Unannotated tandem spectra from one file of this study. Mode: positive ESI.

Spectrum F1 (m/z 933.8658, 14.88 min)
74.096,37
85.022,26
150.017,32
151.191,26
633.572,100
634.577,38
913.561,31

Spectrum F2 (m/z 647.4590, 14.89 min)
65.935,3
92.042,3
125.990,3
168.017,3
208.925,3
224.118,3
350.210,3
361.389,4
441.292,5
647.459,100

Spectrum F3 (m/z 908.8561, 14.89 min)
74.097,100
104.877,15
144.989,16
233.080,14
261.246,17
324.770,16
513.116,15
584.125,18
607.565,18
686.368,17
801.620,18
806.323,16

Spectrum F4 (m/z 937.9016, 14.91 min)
87.039,10
102.128,100
141.953,11
499.158,11
551.658,12
630.179,11
689.921,13

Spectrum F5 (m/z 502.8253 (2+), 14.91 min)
88.112,12
164.930,26
262.907,4
266.878,19
284.889,56
288.861,2
306.871,12
368.827,22
382.870,2
386.837,100
404.848,65

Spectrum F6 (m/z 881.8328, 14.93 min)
157.927,70
166.105,75
220.884,74
326.248,100

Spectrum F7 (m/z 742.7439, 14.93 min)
51.920,4
59.050,7
65.046,5
75.032,5
82.868,5
274.897,6
510.769,48
528.778,100
546.792,72
579.319,6

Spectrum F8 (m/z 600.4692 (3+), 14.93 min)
133.086,26
177.112,9
221.138,2
284.890,9
368.828,4
386.837,26
404.848,100
415.253,37
587.782,2
590.018,2
600.471,10
686.822,2
1004.886,3
1022.799,3
1029.837,3

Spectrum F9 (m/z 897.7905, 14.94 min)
62.979,7
212.115,9
431.217,7
480.323,8
582.494,8
897.793,100

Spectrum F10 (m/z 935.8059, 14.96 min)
82.980,12
91.375,47
120.665,14
195.269,15
369.495,13
779.090,16
935.810,100

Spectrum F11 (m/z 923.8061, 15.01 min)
88.113,8
131.099,7
140.944,7
181.012,9
200.770,8
271.289,7
353.731,7
373.918,8
385.037,7
507.669,9
923.805,100

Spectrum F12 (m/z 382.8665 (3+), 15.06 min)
142.948,9
164.930,73
244.897,6
262.907,18
266.879,49
284.889,100
346.847,5
364.856,6
382.866,3

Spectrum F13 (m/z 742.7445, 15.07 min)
80.085,5
83.006,4
397.400,5
434.747,5
448.809,9
510.770,37
528.778,100
539.229,5
546.791,41

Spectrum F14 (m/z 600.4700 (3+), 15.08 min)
133.086,20
177.112,12
266.879,2
284.890,9
368.830,3
386.838,28
404.848,100
415.254,45
534.358,2
571.378,2
600.471,12
1581.801,3

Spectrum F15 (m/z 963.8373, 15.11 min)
132.822,4
142.813,4
189.886,4
261.985,4
365.425,4
398.430,4
416.319,5
496.044,4
649.578,4
681.565,5
963.836,100

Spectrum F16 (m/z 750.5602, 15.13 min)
88.112,100
106.921,2
126.100,2
128.994,2
515.885,2
582.191,2
622.921,2

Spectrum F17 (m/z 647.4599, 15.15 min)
58.956,2
104.981,3
114.032,3
140.187,3
221.175,3
389.788,3
441.292,5
468.465,4
647.460,100

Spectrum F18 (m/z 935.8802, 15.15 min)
129.927,45
225.837,57
607.559,100
635.590,91
636.585,74
729.997,61

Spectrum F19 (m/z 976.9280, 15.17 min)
88.112,100
634.154,2

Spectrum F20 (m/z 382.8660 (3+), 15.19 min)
142.948,9
164.930,67
244.897,7
262.907,17
266.878,46
284.889,100
346.845,6
364.856,5

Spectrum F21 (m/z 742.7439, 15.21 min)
56.944,5
59.049,6
60.036,6
426.830,12
448.812,8
510.767,45
528.779,100
546.786,58
683.358,7

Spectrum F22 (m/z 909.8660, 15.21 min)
153.842,86
180.853,78
220.250,100
380.725,91
418.068,96

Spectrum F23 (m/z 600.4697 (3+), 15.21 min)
133.086,22
164.930,3
177.112,11
249.825,2
284.891,8
368.828,3
386.838,37
404.848,100
415.254,46
600.472,13
615.617,3
815.604,3
1131.090,3
1445.730,3

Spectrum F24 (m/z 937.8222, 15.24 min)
90.087,9
112.018,8
147.126,9
425.650,10
527.678,11
802.813,11
937.816,100

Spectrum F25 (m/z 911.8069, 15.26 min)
81.877,13
92.896,12
111.016,10
143.938,10
155.827,10
911.804,100

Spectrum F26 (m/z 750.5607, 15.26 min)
59.050,2
88.112,100
231.104,2
470.241,2
572.898,2

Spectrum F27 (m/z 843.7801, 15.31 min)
119.143,2
236.951,3
342.354,2
365.216,3
409.055,2
843.778,100

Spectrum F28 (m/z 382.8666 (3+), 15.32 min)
142.948,8
164.930,69
244.897,7
262.907,20
266.879,47
284.889,100
346.847,3
364.856,5
382.865,4

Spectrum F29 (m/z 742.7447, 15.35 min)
59.049,9
84.104,6
142.949,6
168.789,7
241.047,6
408.821,7
426.829,9
510.767,43
528.779,100
546.787,56

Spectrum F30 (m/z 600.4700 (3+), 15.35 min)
133.086,28
164.931,3
177.112,14
180.486,2
221.139,3
284.889,4
368.829,4
371.228,4
382.868,2
386.837,31
404.848,100
415.254,43
514.055,2
600.470,17
757.291,3

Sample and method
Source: Homo sapiens
Mass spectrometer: Thermo Q Exactive Orbitrap
Run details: material: prostate cancer cells; genotype: THEM6 knockout 1 (CRISPR); extract: butanol-methanol 1:1; strain: 22Rv1; chromatography: Reversed phase; Acquity CSH C18 (100 x 2.1mm, 1.7um); condition: 22rv1_T6_KO1
Data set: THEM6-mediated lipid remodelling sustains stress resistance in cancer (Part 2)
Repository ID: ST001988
